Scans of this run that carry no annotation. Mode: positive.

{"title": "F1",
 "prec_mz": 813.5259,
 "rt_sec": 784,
 "masses": [184.073, 409.329, 519.292, 535.276, 423.312, 185.074, 186.075, 339.288, 810.617, 520.302, 811.525, 811.594, 411.331, 536.280],
 "heights": [100, 11, 11, 7, 6, 5, 5, 4, 3, 3, 3, 3, 3, 2]}

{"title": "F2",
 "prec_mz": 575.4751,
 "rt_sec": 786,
 "masses": [277.215, 295.224, 147.116, 95.084, 263.238, 165.126, 123.116, 149.133, 135.115, 195.138, 133.101, 105.068, 109.100, 175.148],
 "heights": [100, 59, 42, 38, 38, 37, 37, 31, 28, 25, 24, 23, 22, 20]}

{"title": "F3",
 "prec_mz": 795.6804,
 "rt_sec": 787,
 "masses": [409.328, 410.333, 362.305, 184.072, 538.516, 299.258, 411.326, 363.307, 312.287, 539.525, 629.277, 337.271, 259.204, 792.565],
 "heights": [100, 26, 11, 9, 5, 4, 4, 3, 3, 2, 2, 2, 2, 2]}

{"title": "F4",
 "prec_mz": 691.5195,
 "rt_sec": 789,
 "masses": [691.511, 409.256, 689.486, 353.229, 355.265, 410.251, 395.257, 689.431, 354.232, 107.084, 688.482, 269.134, 522.510, 341.230],
 "heights": [100, 40, 12, 11, 7, 7, 5, 3, 3, 3, 3, 3, 3, 3]}

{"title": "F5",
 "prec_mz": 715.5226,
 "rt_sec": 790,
 "masses": [435.269, 340.161, 713.528, 271.097, 217.048, 436.274, 433.255, 367.314, 368.319, 413.267, 250.040, 713.433, 194.997, 343.191],
 "heights": [100, 53, 44, 31, 27, 19, 19, 17, 16, 14, 14, 13, 12, 12]}

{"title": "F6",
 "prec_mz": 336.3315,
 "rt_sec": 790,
 "masses": [98.058, 140.104, 154.120, 210.184, 280.264, 168.137, 224.200, 99.064, 126.092, 183.152, 236.874, 266.259, 95.085, 111.077],
 "heights": [100, 33, 32, 23, 21, 21, 17, 12, 11, 11, 10, 9, 9, 7]}

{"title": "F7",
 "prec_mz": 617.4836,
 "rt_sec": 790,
 "masses": [615.461, 335.220, 540.012, 337.233, 339.253, 199.018, 475.998, 558.017, 393.970, 455.982, 477.994, 614.441, 336.222, 413.977],
 "heights": [100, 57, 55, 32, 18, 17, 16, 16, 12, 12, 11, 10, 9, 7]}

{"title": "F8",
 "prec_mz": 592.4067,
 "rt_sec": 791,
 "masses": [416.364, 151.075, 417.368, 191.106, 311.217, 152.080, 175.072, 150.072, 184.074, 217.082, 310.310, 105.068, 133.102, 316.206],
 "heights": [100, 55, 38, 15, 14, 13, 11, 9, 7, 6, 5, 5, 5, 5]}

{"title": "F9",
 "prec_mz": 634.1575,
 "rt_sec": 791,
 "masses": [634.149, 519.414, 631.478, 545.245, 223.064, 99.084, 195.066, 181.087, 329.242, 351.192, 309.186, 632.462, 176.118, 135.114],
 "heights": [100, 17, 15, 14, 13, 13, 12, 12, 11, 11, 10, 10, 10, 10]}

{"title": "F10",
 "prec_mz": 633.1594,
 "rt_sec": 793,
 "masses": [299.064, 225.055, 357.064, 301.059, 355.070, 287.008, 223.063, 356.068, 286.010, 359.030, 285.011, 361.032, 358.066, 226.047],
 "heights": [100, 78, 77, 73, 68, 66, 60, 59, 51, 51, 48, 39, 32, 30]}

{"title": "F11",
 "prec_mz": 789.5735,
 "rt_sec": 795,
 "masses": [789.562, 415.283, 397.271, 184.073, 357.276, 416.287, 358.282, 433.291, 398.274, 787.508, 337.270, 362.295],
 "heights": [100, 5, 3, 3, 2, 2, 2, 1, 1, 1, 1, 1]}

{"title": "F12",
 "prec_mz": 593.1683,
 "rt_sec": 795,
 "masses": [239.094, 299.060, 285.012, 355.070, 303.018, 356.068, 167.053, 286.010, 300.066, 267.006, 149.042, 418.995, 344.975, 419.996],
 "heights": [100, 88, 86, 78, 36, 36, 32, 23, 21, 20, 19, 17, 16, 16]}

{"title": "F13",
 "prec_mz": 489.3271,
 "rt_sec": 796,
 "masses": [429.296, 430.299, 95.084, 163.147, 149.132, 369.276, 429.201, 135.114, 107.085, 121.099, 205.192, 91.054, 353.176, 284.146],
 "heights": [100, 29, 21, 16, 15, 12, 11, 10, 9, 9, 8, 8, 8, 7]}

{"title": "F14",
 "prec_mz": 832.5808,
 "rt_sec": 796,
 "masses": [313.273, 422.327, 672.496, 262.253, 360.229, 314.276, 280.266, 404.316, 673.497, 654.477, 434.264, 832.572, 423.327, 655.491],
 "heights": [100, 26, 24, 19, 16, 16, 15, 13, 10, 9, 9, 5, 4, 4]}

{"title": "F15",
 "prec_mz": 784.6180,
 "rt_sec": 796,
 "masses": [357.280, 184.072, 358.282, 339.278, 185.074, 732.550, 486.258, 713.541, 135.115, 163.148, 357.224, 247.161, 261.184, 275.202],
 "heights": [100, 52, 31, 7, 5, 4, 4, 4, 4, 4, 3, 3, 3, 3]}

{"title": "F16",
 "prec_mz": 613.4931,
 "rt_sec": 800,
 "masses": [335.256, 261.221, 147.116, 109.100, 337.276, 135.114, 133.101, 595.466, 159.116, 333.241, 173.129, 145.099, 521.434, 161.131],
 "heights": [100, 78, 71, 66, 50, 50, 49, 45, 45, 43, 41, 37, 37, 36]}

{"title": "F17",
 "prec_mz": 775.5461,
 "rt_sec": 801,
 "masses": [335.257, 261.219, 336.261, 613.486, 184.074, 121.100, 135.115, 614.487, 175.146, 387.254, 107.082, 145.100, 262.225, 95.083],
 "heights": [100, 22, 21, 17, 16, 14, 13, 13, 12, 12, 11, 11, 10, 9]}

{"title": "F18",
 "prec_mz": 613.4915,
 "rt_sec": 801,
 "masses": [335.257, 261.219, 173.132, 259.207, 121.100, 337.273, 109.101, 595.470, 135.114, 147.115, 161.131, 133.100, 187.148, 145.100],
 "heights": [100, 87, 52, 50, 47, 43, 38, 38, 38, 38, 37, 35, 34, 33]}

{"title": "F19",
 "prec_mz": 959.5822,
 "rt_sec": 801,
 "masses": [681.344, 682.346, 797.505, 683.352, 335.256, 519.295],
 "heights": [100, 33, 13, 8, 6, 6]}

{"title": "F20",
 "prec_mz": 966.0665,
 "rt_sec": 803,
 "masses": [335.259, 962.578, 831.461, 335.153, 336.261, 963.572, 261.220, 833.451, 497.312, 659.365, 961.584, 571.235, 834.457, 832.441],
 "heights": [100, 62, 37, 37, 32, 32, 25, 23, 23, 22, 19, 18, 17, 16]}

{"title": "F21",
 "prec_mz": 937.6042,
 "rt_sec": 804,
 "masses": [335.259, 336.263, 261.220, 259.204, 337.271, 317.245, 135.115, 405.245, 131.083, 739.521, 613.474, 231.210, 387.255, 133.100],
 "heights": [100, 25, 17, 14, 10, 9, 8, 6, 6, 6, 6, 6, 6, 6]}

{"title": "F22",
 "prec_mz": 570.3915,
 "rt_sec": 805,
 "masses": [182.049, 250.112, 194.049, 570.385, 196.064, 514.320, 502.321, 503.323, 183.051, 515.315, 312.326, 251.113, 283.264, 284.288],
 "heights": [100, 46, 36, 31, 29, 22, 20, 11, 8, 6, 6, 6, 6, 5]}

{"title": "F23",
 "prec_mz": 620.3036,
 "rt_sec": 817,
 "masses": [540.006, 561.286, 477.990, 558.018, 562.289, 393.971, 455.986, 475.993, 413.976, 415.973, 593.278, 331.956, 541.009, 461.230],
 "heights": [100, 87, 40, 32, 30, 19, 19, 19, 16, 12, 11, 9, 9, 8]}

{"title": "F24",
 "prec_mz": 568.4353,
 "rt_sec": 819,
 "masses": [145.100, 209.132, 133.100, 159.117, 197.132, 185.132, 171.117, 183.117, 157.101, 173.133, 119.084, 211.148, 105.070, 199.146],
 "heights": [100, 54, 52, 49, 48, 47, 46, 44, 42, 39, 38, 38, 33, 32]}

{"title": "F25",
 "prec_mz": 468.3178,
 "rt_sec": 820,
 "masses": [450.302, 468.311, 451.307, 228.065, 216.062, 246.073, 109.101, 240.096, 380.227, 241.106, 176.065, 436.286, 212.241, 230.071],
 "heights": [100, 47, 31, 14, 6, 5, 4, 4, 4, 4, 4, 4, 3, 3]}

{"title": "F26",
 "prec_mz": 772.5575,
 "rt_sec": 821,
 "masses": [362.304, 363.310, 313.273, 184.072, 314.273, 380.311, 142.083, 364.305, 460.283, 381.320, 363.236, 374.279, 311.262, 313.230],
 "heights": [100, 21, 19, 11, 5, 5, 4, 3, 3, 3, 2, 2, 2, 1]}

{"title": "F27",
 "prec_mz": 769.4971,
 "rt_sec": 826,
 "masses": [491.262, 519.294, 492.263, 520.298, 307.229, 362.301, 335.259, 203.053, 185.041, 184.073, 121.100, 97.029, 469.285, 81.069],
 "heights": [100, 50, 29, 16, 9, 8, 7, 4, 3, 3, 3, 3, 3, 3]}

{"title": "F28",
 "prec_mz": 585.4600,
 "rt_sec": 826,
 "masses": [147.116, 307.228, 335.259, 567.437, 135.114, 173.131, 121.100, 215.179, 133.100, 145.100, 261.223, 149.132, 231.175, 159.115],
 "heights": [100, 98, 96, 90, 89, 87, 76, 76, 70, 64, 62, 58, 57, 54]}

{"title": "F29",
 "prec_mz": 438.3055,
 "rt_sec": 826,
 "masses": [420.289, 216.066, 200.071, 198.056, 421.294, 186.053, 172.072, 226.086, 204.065, 240.098, 201.075, 212.078, 130.073, 281.143],
 "heights": [100, 62, 46, 32, 30, 25, 22, 15, 14, 13, 13, 10, 9, 9]}

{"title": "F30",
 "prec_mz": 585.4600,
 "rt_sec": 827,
 "masses": [335.257, 159.117, 567.439, 173.133, 133.100, 307.227, 121.100, 135.116, 147.116, 261.221, 215.179, 145.101, 161.131, 109.100],
 "heights": [100, 87, 80, 80, 77, 77, 74, 73, 70, 68, 64, 63, 62, 61]}

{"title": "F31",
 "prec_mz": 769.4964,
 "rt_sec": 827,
 "masses": [769.485, 491.261, 519.293, 492.264, 520.298, 307.228, 493.270, 185.042, 607.436, 335.260, 243.084, 469.281, 203.054, 521.301],
 "heights": [100, 22, 10, 5, 3, 2, 1, 1, 1, 1, 1, 1, 1, 1]}

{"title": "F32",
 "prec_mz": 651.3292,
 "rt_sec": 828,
 "masses": [559.270, 619.293, 560.277, 587.267, 620.294, 561.274, 577.279, 549.285, 473.233, 588.275, 560.221, 545.253, 621.280, 459.218],
 "heights": [100, 48, 41, 24, 20, 10, 7, 6, 6, 6, 5, 5, 4, 4]}

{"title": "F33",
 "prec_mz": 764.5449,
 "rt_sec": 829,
 "masses": [184.073, 307.226, 335.256, 185.076, 336.260, 308.230, 261.222, 215.180, 233.190, 567.446, 491.266, 173.132, 149.133, 95.085],
 "heights": [100, 70, 64, 24, 21, 19, 16, 15, 14, 14, 12, 9, 9, 8]}

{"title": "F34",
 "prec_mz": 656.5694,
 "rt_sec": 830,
 "masses": [656.561, 282.278, 283.285, 347.185, 639.539, 264.268, 638.563, 374.303, 621.294, 621.517, 121.064, 138.124, 100.077, 149.099],
 "heights": [100, 43, 10, 7, 7, 6, 6, 5, 5, 4, 4, 4, 3, 3]}

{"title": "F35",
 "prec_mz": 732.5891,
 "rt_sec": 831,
 "masses": [414.300, 339.268, 415.302, 229.158, 321.257, 215.177, 340.270, 158.080, 135.116, 211.147, 252.157, 161.131, 201.162, 297.256],
 "heights": [100, 37, 33, 16, 16, 15, 12, 10, 9, 8, 8, 6, 6, 5]}

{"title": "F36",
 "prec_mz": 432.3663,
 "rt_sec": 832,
 "masses": [191.106, 164.081, 151.076, 189.091, 152.082, 192.106, 173.093, 205.127, 203.107, 177.090, 295.300, 159.078, 190.093, 188.082],
 "heights": [100, 28, 20, 17, 13, 9, 8, 8, 6, 5, 4, 3, 3, 3]}

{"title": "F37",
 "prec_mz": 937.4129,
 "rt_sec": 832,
 "masses": [935.570, 769.485, 770.496, 771.489, 491.269, 934.184, 657.339, 479.069, 681.352, 453.337],
 "heights": [100, 45, 21, 9, 9, 7, 6, 5, 5, 5]}

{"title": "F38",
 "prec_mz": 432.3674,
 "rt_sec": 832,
 "masses": [191.106, 151.074, 164.082, 189.092, 192.110, 152.082, 163.110, 135.079, 165.088, 203.107, 177.091, 205.126, 173.094, 95.084],
 "heights": [100, 32, 26, 19, 17, 14, 6, 6, 6, 5, 5, 3, 3, 3]}

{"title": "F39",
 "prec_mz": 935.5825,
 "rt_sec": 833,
 "masses": [935.569, 769.494, 682.328, 519.292, 774.508, 657.352, 770.479, 681.347, 491.264],
 "heights": [100, 17, 4, 4, 4, 4, 3, 3, 2]}

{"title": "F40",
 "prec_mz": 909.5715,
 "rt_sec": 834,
 "masses": [653.318, 769.488, 654.318, 659.359, 747.506, 770.509, 491.257, 313.273, 337.282, 347.097, 774.357, 311.251, 233.184],
 "heights": [100, 94, 92, 64, 40, 34, 26, 25, 19, 19, 18, 16, 16]}

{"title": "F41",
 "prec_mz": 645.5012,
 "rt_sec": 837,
 "masses": [645.495, 335.190, 391.213, 138.062, 350.191, 629.529, 629.453, 643.484, 180.917, 215.110, 365.223, 336.210],
 "heights": [100, 14, 8, 5, 4, 4, 3, 3, 3, 3, 3, 3]}

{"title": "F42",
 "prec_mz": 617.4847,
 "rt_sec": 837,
 "masses": [617.476, 540.004, 335.220, 339.252, 558.019, 477.994, 475.998, 393.969, 455.996, 337.228, 289.956, 331.958, 319.225, 317.206],
 "heights": [100, 46, 32, 31, 18, 10, 10, 7, 6, 6, 6, 6, 5, 5]}

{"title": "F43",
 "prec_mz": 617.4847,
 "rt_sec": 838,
 "masses": [335.221, 339.249, 540.008, 477.984, 475.993, 615.444, 336.226, 558.035, 599.460, 455.979, 317.211, 333.962, 413.978, 393.976],
 "heights": [100, 66, 60, 32, 23, 17, 15, 15, 14, 13, 13, 13, 13, 12]}

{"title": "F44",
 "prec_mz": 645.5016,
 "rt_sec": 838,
 "masses": [643.451, 171.114, 267.237, 377.272],
 "heights": [100, 81, 70, 64]}

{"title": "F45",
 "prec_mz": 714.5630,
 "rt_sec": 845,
 "masses": [262.253, 263.257, 516.479, 250.253, 280.264, 534.489, 272.259, 517.482, 535.496, 264.258, 233.227, 245.224, 518.492, 696.536],
 "heights": [100, 19, 13, 11, 11, 8, 7, 5, 4, 4, 4, 3, 3, 3]}

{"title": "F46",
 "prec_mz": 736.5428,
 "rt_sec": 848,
 "masses": [736.532, 184.073, 482.310, 556.473, 282.277, 554.518, 320.256],
 "heights": [100, 1, 1, 1, 1, 1, 1]}

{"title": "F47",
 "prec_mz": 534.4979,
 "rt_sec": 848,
 "masses": [262.253, 280.267, 250.250, 263.259, 281.267, 516.472, 107.083, 245.228, 95.074, 121.099, 498.454, 81.069, 91.057, 282.277],
 "heights": [100, 28, 16, 15, 9, 8, 8, 7, 6, 6, 6, 5, 5, 4]}

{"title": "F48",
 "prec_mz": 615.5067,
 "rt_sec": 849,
 "masses": [182.048, 250.114, 196.066, 612.393, 613.394, 544.331, 183.051, 335.258, 135.115, 147.116, 337.272, 109.100, 261.221, 556.328],
 "heights": [100, 26, 25, 24, 22, 21, 21, 20, 19, 16, 16, 15, 14, 14]}

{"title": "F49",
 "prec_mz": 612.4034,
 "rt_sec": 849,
 "masses": [182.049, 544.331, 556.332, 250.112, 196.065, 194.049, 545.333, 557.332, 183.051, 251.114, 337.277, 184.045, 496.306, 261.218],
 "heights": [100, 34, 34, 29, 26, 16, 12, 10, 8, 6, 5, 5, 4, 3]}

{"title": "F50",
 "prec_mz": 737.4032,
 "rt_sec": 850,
 "masses": [342.280, 705.368, 343.282, 286.027, 318.051, 706.367, 707.366, 346.086, 288.023, 320.048, 184.072, 627.464, 344.282, 342.199],
 "heights": [100, 39, 24, 23, 17, 17, 10, 10, 8, 8, 7, 6, 5, 4]}

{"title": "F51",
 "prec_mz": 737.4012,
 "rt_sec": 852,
 "masses": [342.280, 318.056, 705.367, 184.076, 346.080, 343.279, 286.023, 288.027, 707.375, 706.363, 627.457, 320.052, 443.354, 556.466],
 "heights": [100, 27, 27, 23, 22, 19, 17, 16, 16, 14, 13, 11, 9, 8]}

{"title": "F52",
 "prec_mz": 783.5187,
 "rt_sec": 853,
 "masses": [184.073, 505.266, 519.291, 506.273, 599.504, 725.495, 780.485, 146.979, 99.044, 185.078, 147.114],
 "heights": [100, 14, 13, 7, 7, 6, 5, 5, 4, 4, 4]}

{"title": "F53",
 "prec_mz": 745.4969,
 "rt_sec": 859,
 "masses": [491.261, 495.293, 492.269, 184.071, 496.295, 493.269, 311.252, 307.236, 335.225, 203.055, 469.285, 195.000, 97.025, 189.125],
 "heights": [100, 53, 38, 25, 14, 11, 11, 8, 8, 7, 6, 6, 6, 6]}

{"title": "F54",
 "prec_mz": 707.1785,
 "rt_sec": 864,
 "masses": [357.065, 595.462, 705.506, 134.980, 184.073, 361.029, 356.067, 225.047, 355.067, 299.060, 534.514, 301.059, 375.087, 167.055],
 "heights": [100, 88, 76, 75, 75, 73, 62, 60, 55, 51, 51, 49, 48, 44]}

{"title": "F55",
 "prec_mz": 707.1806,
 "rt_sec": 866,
 "masses": [357.068, 356.070, 223.064, 355.068, 299.060, 359.031, 361.028, 358.068, 285.008, 301.061, 360.027, 225.052, 224.064, 300.060],
 "heights": [100, 89, 85, 81, 60, 53, 52, 49, 45, 44, 43, 35, 32, 30]}

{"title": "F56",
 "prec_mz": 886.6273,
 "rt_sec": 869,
 "masses": [494.326, 884.606, 495.330, 357.281, 341.285, 323.270, 358.284, 496.341, 339.272, 342.286, 850.592, 236.092, 492.300, 851.597],
 "heights": [100, 33, 32, 21, 11, 8, 6, 4, 3, 3, 2, 2, 2, 2]}

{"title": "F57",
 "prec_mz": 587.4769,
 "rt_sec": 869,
 "masses": [335.256, 558.013, 121.100, 309.247, 135.116, 261.221, 159.116, 161.130, 189.163, 569.457, 133.099, 105.071, 235.204, 137.131],
 "heights": [100, 99, 92, 87, 85, 82, 79, 67, 63, 63, 59, 58, 58, 56]}

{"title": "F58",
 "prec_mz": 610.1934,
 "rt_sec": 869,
 "masses": [355.070, 285.012, 239.095, 418.996, 299.058, 167.056, 240.097, 356.068, 357.066, 286.012, 287.011, 415.035, 221.085, 300.058],
 "heights": [100, 75, 69, 42, 41, 37, 28, 25, 14, 13, 13, 13, 12, 12]}

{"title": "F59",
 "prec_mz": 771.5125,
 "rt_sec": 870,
 "masses": [493.278, 519.293, 494.282, 520.299, 309.242, 335.259, 313.276, 491.256, 310.244, 471.291, 495.281, 184.074, 261.219, 521.299],
 "heights": [100, 49, 27, 13, 9, 6, 6, 5, 5, 4, 4, 4, 4, 4]}

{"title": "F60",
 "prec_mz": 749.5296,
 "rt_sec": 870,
 "masses": [309.243, 335.258, 310.242, 587.467, 235.210, 710.386, 709.381, 107.083, 307.229, 159.117, 135.114, 149.129, 147.117, 336.262],
 "heights": [100, 83, 25, 24, 23, 21, 20, 20, 19, 18, 18, 16, 16, 14]}

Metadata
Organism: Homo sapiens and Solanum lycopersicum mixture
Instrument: maXis
Study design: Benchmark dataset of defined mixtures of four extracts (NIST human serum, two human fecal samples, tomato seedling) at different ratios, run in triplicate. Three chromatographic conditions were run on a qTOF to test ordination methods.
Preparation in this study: Extraction in 70/30 MeOH/water, Oasis HLB SPE, resuspension with amitriptyline internal standard. UHPLC on Kinetex C18 or C18 polar columns, Maxis II qTOF, positive mode, triplicate injections.
Sample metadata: material: mixture of human serum (NIST SRM 1950), human fecal extracts and tomato seedling extract; serum percent: 0; extract: 70/30 methanol/water, SPE Oasis HLB
Title: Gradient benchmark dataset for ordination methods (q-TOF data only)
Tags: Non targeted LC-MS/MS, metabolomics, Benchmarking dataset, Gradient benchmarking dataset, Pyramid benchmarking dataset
